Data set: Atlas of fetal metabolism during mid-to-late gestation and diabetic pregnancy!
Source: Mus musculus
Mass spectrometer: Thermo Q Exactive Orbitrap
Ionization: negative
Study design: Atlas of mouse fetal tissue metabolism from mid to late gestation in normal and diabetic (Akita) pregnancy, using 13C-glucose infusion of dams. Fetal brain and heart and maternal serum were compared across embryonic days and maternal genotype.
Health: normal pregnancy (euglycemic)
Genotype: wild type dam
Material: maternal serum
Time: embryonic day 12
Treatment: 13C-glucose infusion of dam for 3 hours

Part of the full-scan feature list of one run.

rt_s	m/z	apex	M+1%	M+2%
647	236.1724	1.4e4	-	-
647	579.0215	1.4e4	-	-
650	191.0274	2.4e5	23	-
650	310.9771	1.6e5	31	22
650	175.0233	7.7e4	-	-
650	191.0557	7.7e4	-	-
650	191.0038	6.2e4	-	-
650	228.9740	5.5e4	-	-
650	524.9855	4.7e4	-	-
650	216.0102	3.9e4	-	-
650	96.0075	3.6e4	-	-
650	408.9544	3.4e4	-	-
650	424.0878	2.9e4	-	-
650	112.9839	2.8e4	-	-
650	228.2035	2.0e4	-	-
650	448.9897	1.8e4	-	-
650	229.9775	1.7e4	-	-
650	201.0753	1.4e4	-	-
654	234.9823	1.4e5	-	-
654	189.1232	1.2e5	-	-
654	332.9588	7.0e4	30	21
654	235.9858	4.0e4	-	-
654	384.9093	3.3e4	-	-
654	274.9751	3.1e4	-	-
654	236.9890	2.4e4	-	-
654	250.9562	2.4e4	-	-
654	211.1049	2.2e4	-	-
654	354.9408	1.8e4	-	-
657	286.9327	8.3e4	13	-
657	289.9427	2.4e4	-	-
657	430.9357	1.3e4	-	-
661	131.0809	2.1e5	-	-
661	313.0640	1.2e5	11	-
661	251.0402	7.1e4	-	-
661	411.0410	3.4e4	-	-
661	273.0222	2.4e4	-	-
661	638.0275	1.6e4	-	-
664	182.9298	5.2e4	-	-
664	335.0458	3.9e4	-	-
664	182.9977	2.8e4	-	-
664	198.9160	1.8e4	-	-
664	161.0917	1.4e4	-	-
664	151.0383	1.4e4	-	-
668	308.9146	1.8e4	-	-
668	433.0224	1.6e4	-	-
671	94.9914	6.1e4	-	-
671	341.0985	4.8e4	-	-
671	185.0271	3.5e4	-	-
671	314.9044	1.3e4	-	-
675	521.9807	2.1e5	12	-
675	183.0272	1.1e5	-	-
675	543.9627	3.7e4	-	-
675	187.1188	3.7e4	-	-
675	95.0035	2.1e4	-	-
675	351.0105	1.6e4	-	-
675	467.9555	1.6e4	-	-
678	182.9365	1.2e5	-	-
678	182.9867	8.3e4	-	-
678	184.9332	3.8e4	-	-
678	94.9692	2.2e4	-	-
682	386.0318	1.2e5	-	-
682	182.9558	9.2e4	-	-
682	279.0715	9.1e4	-	-
682	308.0561	7.6e4	-	-
682	402.1586	2.3e4	-	-
682	408.0139	2.3e4	-	-
682	305.0694	1.9e4	-	-
685	159.1123	1.4e5	-	-
685	174.9454	1.2e5	-	-
685	183.0293	9.9e4	-	-
685	199.1048	5.3e4	-	-
685	338.9871	5.2e4	-	-
685	243.0950	3.7e4	-	-
685	301.0534	3.1e4	-	-
685	265.0771	2.9e4	-	-
685	341.0455	1.4e4	-	-
689	240.8695	5.9e4	-	-
689	238.8688	4.2e4	-	-
689	162.8918	4.1e4	-	-
689	237.8699	4.1e4	-	-
689	134.9714	3.9e4	-	-
689	234.8708	3.8e4	-	-
689	160.8909	2.8e4	-	-
689	159.8923	2.7e4	-	-
689	242.8715	2.7e4	-	-
689	156.8933	2.3e4	-	-
689	236.8688	2.3e4	-	-
689	239.8701	2.3e4	-	-
689	161.8924	1.8e4	-	-
689	164.8938	1.8e4	-	-
689	158.8916	1.5e4	-	-
689	276.8939	1.4e4	-	-
692	248.0222	3.5e4	-	-
692	260.8911	2.7e4	-	-
692	252.9231	2.6e4	-	-
692	214.9382	2.2e4	-	-
692	220.8983	1.5e4	-	-
692	274.9052	1.4e4	-	-
692	262.8516	1.4e4	-	-
692	156.9534	1.3e4	-	-
696	118.9499	1.2e5	-	-
696	136.9605	6.5e4	-	-
696	182.9300	5.2e4	-	-
696	264.9073	3.2e4	-	-
696	272.0176	2.5e4	-	-
696	184.9297	2.4e4	-	-
696	238.9091	2.2e4	-	-
696	307.9938	1.8e4	-	-
696	134.9238	1.5e4	-	-
696	258.9024	1.5e4	-	-
696	167.9426	1.4e4	-	-
700	224.9144	8.8e4	-	-
700	228.9305	8.3e4	-	-
700	94.9914	7.8e4	-	-
700	196.9275	5.5e4	-	-
700	180.9506	3.4e4	-	-
700	174.9163	2.9e4	-	-
700	236.9202	2.8e4	-	-
700	312.0097	2.6e4	-	-
700	294.9028	2.5e4	-	-
700	162.9589	1.9e4	-	-
700	175.0864	1.8e4	-	-
700	260.9278	1.8e4	-	-
700	408.8888	1.4e4	-	-
703	188.9378	1.6e5	-	-
703	158.9424	1.3e5	-	-
703	184.9662	1.0e5	-	-
703	140.9765	9.7e4	-	-
703	286.0119	4.3e4	-	-
703	244.9045	3.0e4	-	-
703	254.9180	2.8e4	-	-
703	240.8885	2.4e4	-	-
703	300.9016	2.1e4	-	-
703	215.0460	1.5e4	-	-
703	194.9507	1.4e4	-	-
703	354.8768	1.3e4	-	-
703	156.9504	1.2e4	-	-
707	204.9118	7.2e4	-	-
707	250.0355	7.2e4	-	-
707	206.9484	6.1e4	-	-
707	250.9465	5.2e4	-	-
707	320.8940	4.7e4	14	-
707	394.0761	4.0e4	-	-
707	290.0281	3.0e4	-	-
707	360.8675	2.2e4	-	-
707	358.8783	1.7e4	-	-
707	400.8592	1.6e4	-	-
707	378.8779	1.5e4	-	-
707	336.8677	1.3e4	-	-
710	328.9235	5.1e4	15	-
710	323.1445	2.4e4	-	-
710	360.8862	1.8e4	-	-
710	202.0496	1.7e4	-	-
710	182.9256	1.6e4	-	-
710	350.0865	1.5e4	-	-
714	94.9914	9.5e4	-	-
714	178.9017	2.0e4	-	-
714	138.9088	1.6e4	-	-
714	156.9195	1.3e4	-	-
717	357.0256	3.3e4	-	-
717	153.0652	2.7e4	-	-
717	327.0300	2.6e4	-	-
717	303.0116	1.7e4	-	-
721	287.0378	8.0e4	-	-
721	307.0277	2.5e4	-	-
721	196.8931	2.1e4	-	-
721	246.9905	1.8e4	-	-
724	182.9871	1.0e5	-	-
724	183.0277	9.5e4	-	-
724	291.0540	8.6e4	-	-
724	216.9270	8.0e4	-	-
724	117.9270	7.3e4	-	-
724	385.0145	5.4e4	-	-
724	267.0355	4.7e4	-	-
724	343.0326	3.6e4	-	-
724	245.0223	3.1e4	-	-
724	251.9616	2.5e4	-	-
724	327.0479	2.1e4	-	-
724	389.0220	2.0e4	-	-
724	192.9100	2.0e4	-	-
724	118.9252	1.9e4	-	-
724	351.0185	1.9e4	-	-
724	381.2014	1.9e4	-	-
724	316.8880	1.6e4	-	-
724	265.0472	1.6e4	-	-
724	305.0615	1.5e4	-	-
724	596.0501	1.4e4	-	-
724	145.0603	1.3e4	-	-
727	265.0560	6.0e5	7	-
727	319.0619	5.0e5	8	6
727	237.1232	3.4e5	14	-
727	194.9043	3.3e5	-	-
727	229.0792	3.0e5	7	-
727	169.0966	2.6e5	9	-
727	251.0613	1.6e5	8	-
727	353.1767	1.6e5	13	-
727	433.1427	1.5e5	14	-
727	291.2027	1.4e5	15	-
727	241.0849	1.3e5	-	-
727	243.0739	1.1e5	-	-
